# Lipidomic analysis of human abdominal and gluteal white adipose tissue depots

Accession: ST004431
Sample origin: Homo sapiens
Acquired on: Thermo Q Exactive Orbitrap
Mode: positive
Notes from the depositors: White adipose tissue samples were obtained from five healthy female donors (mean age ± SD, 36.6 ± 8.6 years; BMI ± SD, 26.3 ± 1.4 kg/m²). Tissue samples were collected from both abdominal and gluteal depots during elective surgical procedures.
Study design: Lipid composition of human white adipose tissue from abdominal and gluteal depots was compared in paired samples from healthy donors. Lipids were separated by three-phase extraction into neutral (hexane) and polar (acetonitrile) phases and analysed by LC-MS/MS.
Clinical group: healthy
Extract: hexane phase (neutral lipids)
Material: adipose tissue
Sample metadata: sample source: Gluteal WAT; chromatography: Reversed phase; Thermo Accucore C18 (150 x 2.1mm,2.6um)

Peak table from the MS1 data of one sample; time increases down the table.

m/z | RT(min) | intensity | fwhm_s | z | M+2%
414.1835 | 14.05 | 8.8e4 | 21 | - | -
745.5970 | 14.10 | 3.3e5 | 21 | 1 | -
818.6888 | 14.10 | 1.3e5 | 16 | - | -
831.6671 | 14.10 | 1.0e5 | 11 | - | -
272.9449 | 14.10 | 9.7e4 | 205 | - | -
673.5378 | 14.14 | 1.6e5 | 40 | - | -
493.3897 | 14.14 | 1.3e5 | 21 | - | -
826.7108 | 14.14 | 1.3e5 | 16 | - | -
907.7041 | 14.14 | 1.3e5 | 43 | - | -
252.1891 | 14.14 | 1.1e5 | 280 | - | -
313.3663 | 14.14 | 1.1e5 | 854 | - | -
358.8545 | 14.14 | 9.9e4 | 62 | - | -
298.2462 | 14.14 | 9.6e4 | 75 | - | -
342.8692 | 14.14 | 8.9e4 | 59 | - | -
404.3013 | 14.14 | 8.5e4 | 78 | - | -
252.9976 | 14.14 | 8.2e4 | 21 | - | -
408.2310 | 14.14 | 7.8e4 | 43 | - | -
701.4099 | 14.19 | 8.0e5 | 16 | 1 | -
732.6143 | 14.19 | 7.0e5 | 30 | 1 | -
755.6551 | 14.19 | 5.6e5 | 11 | - | -
777.6381 | 14.19 | 4.6e5 | 11 | - | -
740.6408 | 14.19 | 4.3e5 | 27 | 1 | -
668.5836 | 14.19 | 3.4e5 | 40 | 1 | -
399.1787 | 14.19 | 3.2e5 | 315 | - | -
351.0998 | 14.19 | 3.0e5 | 126 | - | -
681.4215 | 14.19 | 2.9e5 | 19 | 1 | 43
515.8927 | 14.19 | 2.4e5 | 389 | - | -
283.2636 | 14.19 | 2.4e5 | 974 | - | -
358.1509 | 14.19 | 1.4e5 | 158 | - | -
291.1957 | 14.19 | 1.3e5 | 318 | - | -
641.8390 | 14.19 | 1.2e5 | 147 | - | -
288.2537 | 14.19 | 1.2e5 | 59 | - | -
265.2167 | 14.19 | 1.1e5 | 321 | - | -
585.5289 | 14.19 | 9.9e4 | 35 | - | -
766.6213 | 14.19 | 9.9e4 | 67 | - | -
495.8354 | 14.19 | 9.8e4 | 21 | - | -
570.4378 | 14.19 | 9.6e4 | 51 | - | -
719.8555 | 14.19 | 9.0e4 | 35 | - | -
446.8887 | 14.19 | 8.2e4 | 32 | - | -
429.2408 | 14.23 | 1.0e6 | 64 | 1 | -
685.4372 | 14.23 | 9.3e5 | 22 | 1 | -
902.7468 | 14.23 | 4.0e5 | 51 | 1 | -
647.3872 | 14.23 | 3.4e5 | 16 | - | -
527.4354 | 14.23 | 1.3e5 | 321 | - | -
615.9582 | 14.23 | 1.2e5 | 72 | - | -
753.5442 | 14.23 | 1.2e5 | 19 | - | -
571.9317 | 14.23 | 9.3e4 | 64 | - | -
267.2322 | 14.23 | 9.1e4 | 32 | - | -
372.1668 | 14.23 | 8.6e4 | 54 | - | -
333.3004 | 14.23 | 8.4e4 | 22 | - | -
253.1803 | 14.23 | 8.0e4 | 32 | - | -
459.3028 | 14.23 | 7.8e4 | 13 | - | -
620.5987 | 14.28 | 5.7e5 | 13 | 1 | -
758.6308 | 14.28 | 3.2e5 | 51 | - | -
928.7613 | 14.28 | 3.0e5 | 54 | 1 | -
594.5820 | 14.28 | 2.0e5 | 11 | - | -
858.7203 | 14.28 | 1.9e5 | 78 | - | -
336.3112 | 14.28 | 1.3e5 | 275 | - | -
546.8323 | 14.28 | 1.2e5 | 131 | - | -
317.1155 | 14.28 | 1.2e5 | 48 | - | -
637.9716 | 14.28 | 1.2e5 | 75 | - | -
464.8953 | 14.28 | 1.1e5 | 99 | - | -
571.4612 | 14.28 | 9.9e4 | 99 | - | -
469.3939 | 14.28 | 9.0e4 | 32 | - | -
396.9074 | 14.28 | 8.7e4 | 27 | - | -
659.4832 | 14.32 | 1.2e5 | 123 | 2 | -
442.1256 | 14.32 | 8.6e4 | 24 | - | -
317.8860 | 14.37 | 8.0e4 | 19 | - | -
260.9929 | 14.41 | 2.5e5 | 11 | - | -
836.7719 | 14.41 | 7.9e4 | 13 | - | -
782.5839 | 14.46 | 8.1e5 | 14 | 1 | -
765.5570 | 14.46 | 5.3e5 | 11 | - | -
787.5392 | 14.46 | 4.0e5 | 11 | - | -
694.5995 | 14.46 | 3.1e5 | 40 | 1 | -
394.3023 | 14.46 | 1.3e5 | 123 | - | -
559.5182 | 14.46 | 1.2e5 | 80 | - | -
479.2624 | 14.46 | 8.4e4 | 43 | - | -
442.3022 | 14.50 | 1.0e5 | 118 | - | -
593.9453 | 14.50 | 9.7e4 | 67 | - | -
455.3144 | 14.50 | 8.3e4 | 13 | - | -
439.8730 | 14.50 | 7.3e4 | 11 | - | -
699.5551 | 14.55 | 2.1e5 | 32 | 1 | -
385.1545 | 14.55 | 7.9e4 | 22 | - | -
255.1961 | 14.59 | 7.6e4 | 19 | - | -
335.1258 | 14.64 | 7.3e5 | 139 | - | -
720.6147 | 14.64 | 2.0e5 | 29 | 1 | -
666.6047 | 14.68 | 5.4e5 | 13 | 1 | -
671.5605 | 14.68 | 4.4e5 | 13 | 1 | -
725.5707 | 14.68 | 1.3e5 | 21 | - | -
702.5387 | 14.68 | 9.4e4 | 78 | - | -
342.3737 | 14.68 | 9.1e4 | 32 | - | -
301.1415 | 14.73 | 9.6e5 | 137 | - | -
393.2991 | 14.73 | 5.5e5 | 137 | - | -
441.2984 | 14.73 | 3.6e5 | 137 | - | -
933.7195 | 14.73 | 1.3e5 | 35 | - | -
825.6595 | 14.73 | 1.3e5 | 43 | - | -
910.7547 | 14.73 | 1.2e5 | 43 | - | -
696.5789 | 14.73 | 9.5e4 | 59 | - | -
261.1115 | 14.73 | 8.8e4 | 48 | - | -
575.5048 | 14.73 | 8.4e4 | 24 | - | -
